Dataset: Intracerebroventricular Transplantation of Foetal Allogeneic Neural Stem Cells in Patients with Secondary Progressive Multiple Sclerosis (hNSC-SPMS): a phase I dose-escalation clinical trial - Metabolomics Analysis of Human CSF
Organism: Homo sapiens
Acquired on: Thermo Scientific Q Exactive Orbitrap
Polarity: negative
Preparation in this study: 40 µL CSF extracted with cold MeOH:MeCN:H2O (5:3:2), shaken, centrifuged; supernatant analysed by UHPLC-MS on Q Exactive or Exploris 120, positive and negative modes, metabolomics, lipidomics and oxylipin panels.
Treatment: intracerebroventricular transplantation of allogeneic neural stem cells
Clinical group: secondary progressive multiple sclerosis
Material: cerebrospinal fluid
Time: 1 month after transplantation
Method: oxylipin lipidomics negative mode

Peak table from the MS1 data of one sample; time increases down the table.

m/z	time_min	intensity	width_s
135.0472	3.28	3.6e4	44
383.0331	3.28	3.3e4	2
405.0274	3.28	3.1e4	2
345.0317	3.28	2.8e4	2
359.0847	3.28	2.6e4	5
431.1235	3.28	2.4e4	33
303.0025	3.28	2.2e4	1
343.0525	3.28	2.2e4	2
122.0347	3.28	2.0e4	28
320.0327	3.28	2.6e5	2
287.0446	3.28	2.0e5	2
686.0129	3.28	1.4e5	2
419.9605	3.28	1.4e5	2
227.9859	3.28	1.4e5	2
375.0246	3.28	1.3e5	3
272.9925	3.28	1.3e5	2
357.0147	3.28	1.3e5	2
434.9912	3.28	1.2e5	2
301.0057	3.28	1.1e5	2
527.0208	3.28	1.1e5	1
154.9463	3.28	1.1e5	2
454.9814	3.28	1.1e5	2
208.9753	3.28	1.0e5	2
418.9622	3.28	1.0e5	3
421.0844	3.28	9.3e4	2
321.0302	3.28	8.7e4	2
246.9942	3.28	8.2e4	2
400.9893	3.28	8.1e4	2
228.9834	3.28	8.0e4	2
159.9747	3.28	7.5e4	76
364.9313	3.28	7.1e4	2
385.0118	3.28	7.0e4	2
245.9965	3.28	7.0e4	2
561.9757	3.28	6.9e4	2
292.0153	3.28	6.6e4	3
420.9587	3.28	6.6e4	2
431.0305	3.28	6.1e4	2
436.9702	3.28	5.5e4	2
397.0034	3.28	5.5e4	2
118.9256	3.28	5.5e4	6
416.9622	3.28	5.3e4	3
453.0127	3.28	5.3e4	2
215.0044	3.28	5.0e4	2
507.0310	3.28	4.6e4	2
393.0533	3.28	4.4e4	2
446.9948	3.28	4.0e4	2
282.9951	3.28	3.9e4	2
377.0041	3.28	3.9e4	1
139.0060	3.28	3.6e4	30
487.9482	3.28	3.6e4	2
359.0029	3.28	3.6e4	2
421.9579	3.28	3.3e4	2
468.9766	3.28	3.1e4	2
204.9400	3.28	3.1e4	42
415.0140	3.28	3.1e4	2
304.9145	3.28	3.1e4	75
488.9464	3.28	2.9e4	1
405.0892	3.28	2.9e4	3
410.9297	3.28	2.8e4	2
355.0290	3.28	2.8e4	2
367.0349	3.28	2.8e4	2
280.9882	3.28	2.8e4	3
438.9657	3.28	2.7e4	1
228.9657	3.28	2.6e4	2
226.0286	3.28	2.4e4	3
408.9332	3.28	2.3e4	2
227.1650	3.29	1.1e5	7
240.0640	3.29	4.8e4	9
293.0129	3.29	4.0e4	3
405.0530	3.29	4.0e4	2
145.9298	3.29	3.5e4	4
486.9502	3.29	2.8e4	3
435.0999	3.29	2.1e4	1
387.0975	3.30	4.1e4	8
156.9801	3.30	3.2e4	77
317.6266	3.30	3.4e4	2
261.0985	3.30	3.3e4	10
732.1776	3.30	2.1e4	63
285.2073	3.31	3.2e4	6
136.8934	3.32	2.6e4	5
177.0913	3.33	3.2e4	4
374.2452	3.33	2.1e4	2
329.2336	3.36	2.0e5	6
256.2364	3.36	2.1e4	62
283.2645	3.37	3.4e4	89
166.0865	3.37	3.4e4	143
655.1598	3.38	2.5e5	174
389.0769	3.38	1.1e5	150
510.1194	3.38	1.1e5	98
203.0597	3.38	9.6e4	71
101.9324	3.38	4.1e4	1
373.9531	3.38	2.3e5	9
371.0661	3.38	9.1e4	1
463.2341	3.39	1.9e5	6
307.0471	3.39	2.2e5	2
357.0139	3.39	2.2e5	2
162.8925	3.39	1.4e5	92
277.0336	3.39	1.4e5	4
600.0256	3.39	1.3e5	4
134.8934	3.39	1.1e5	2
221.0482	3.40	2.3e5	3
381.9663	3.40	2.0e5	4
224.6742	3.40	1.3e5	3
464.2377	3.40	1.2e5	2
150.9875	3.40	1.1e5	3
166.0430	3.40	1.0e5	4
151.0050	3.40	2.2e5	3
581.1408	3.40	2.2e5	192
351.0346	3.40	1.9e5	2
109.0393	3.40	1.7e5	26
530.0425	3.40	1.3e5	4
222.0622	3.40	1.2e5	3
135.0449	3.40	1.0e5	5
150.0078	3.41	3.2e5	3
243.0353	3.41	2.6e5	3
375.0241	3.41	1.5e5	4
192.9805	3.41	1.4e5	3
158.9776	3.41	1.3e5	159
146.9223	3.41	1.2e5	13
582.1410	3.41	1.4e5	27
120.0554	3.41	1.3e5	20
222.3171	3.41	1.2e5	3
657.1582	3.41	1.1e5	42
485.9970	3.41	1.0e5	5
223.6766	3.42	1.6e5	5
213.1491	3.42	1.3e5	35
199.1333	3.42	1.1e5	85
355.0285	3.42	2.7e5	6
729.1794	3.42	1.2e5	2
118.9255	3.42	6.4e4	3
594.1231	3.43	8.0e4	7
131.0701	3.43	7.9e4	13
144.0443	3.43	7.3e4	16
161.0446	3.43	5.7e4	19
430.0059	3.44	7.7e4	5
307.0469	3.44	7.5e4	3
239.1609	3.44	7.1e4	2
169.0974	3.44	4.3e4	19
355.9870	3.44	8.5e4	4
327.0338	3.44	6.4e4	4
132.8666	3.44	6.1e4	7
328.9560	3.44	5.6e4	3
138.0547	3.44	5.5e4	2
365.9215	3.44	4.8e4	4
181.0976	3.44	3.7e4	3
156.9981	3.44	3.6e4	9
482.0025	3.44	3.4e4	4
127.0501	3.45	8.0e4	57
192.9280	3.45	7.7e4	19
232.9975	3.45	6.3e4	6
731.1777	3.45	5.9e4	16
363.9248	3.45	5.4e4	6
161.0121	3.45	4.3e4	3
119.0601	3.45	2.9e4	4
225.3769	3.45	1.2e5	2
224.6706	3.45	5.5e4	3
343.9793	3.45	5.0e4	2
215.0923	3.45	4.5e4	5
217.1116	3.45	4.5e4	5
385.9785	3.45	4.4e4	4
134.0460	3.45	3.4e4	27
104.9525	3.45	2.6e4	2
302.9849	3.46	7.6e4	2
145.0495	3.46	5.9e4	54
133.0394	3.46	3.8e4	3
201.0761	3.46	3.3e4	5
183.1020	3.46	2.6e4	21
464.1132	3.47	1.5e5	64
743.1399	3.47	4.5e4	17
567.0884	3.47	3.5e4	2
147.9565	3.47	2.7e4	5
137.0345	3.47	2.4e4	12
195.1134	3.47	2.2e4	12
243.1602	3.47	2.2e5	5
173.0811	3.47	6.6e4	29
162.0187	3.47	4.3e4	30
125.0344	3.47	3.7e4	50
112.9979	3.47	3.6e4	3
267.0725	3.47	3.1e4	5
148.9790	3.47	2.9e4	8
192.9804	3.47	2.9e4	3
197.0927	3.47	2.6e4	6
203.9402	3.47	2.0e4	2
656.1605	3.48	1.4e5	162
494.1098	3.48	7.7e4	3
658.1580	3.48	4.7e4	16
216.1236	3.48	3.6e4	56
169.0859	3.48	3.5e4	4
374.9542	3.48	3.1e4	4
310.9308	3.48	3.1e4	7
183.0767	3.48	2.9e4	46
111.0550	3.48	2.4e4	10
137.0708	3.48	6.1e4	59
155.0815	3.48	5.4e4	57
148.0505	3.48	3.9e4	22
231.9315	3.48	3.3e4	9
124.0391	3.48	2.7e4	8
194.9234	3.48	2.7e4	13
114.0184	3.48	2.6e4	6
142.9951	3.48	2.4e4	4
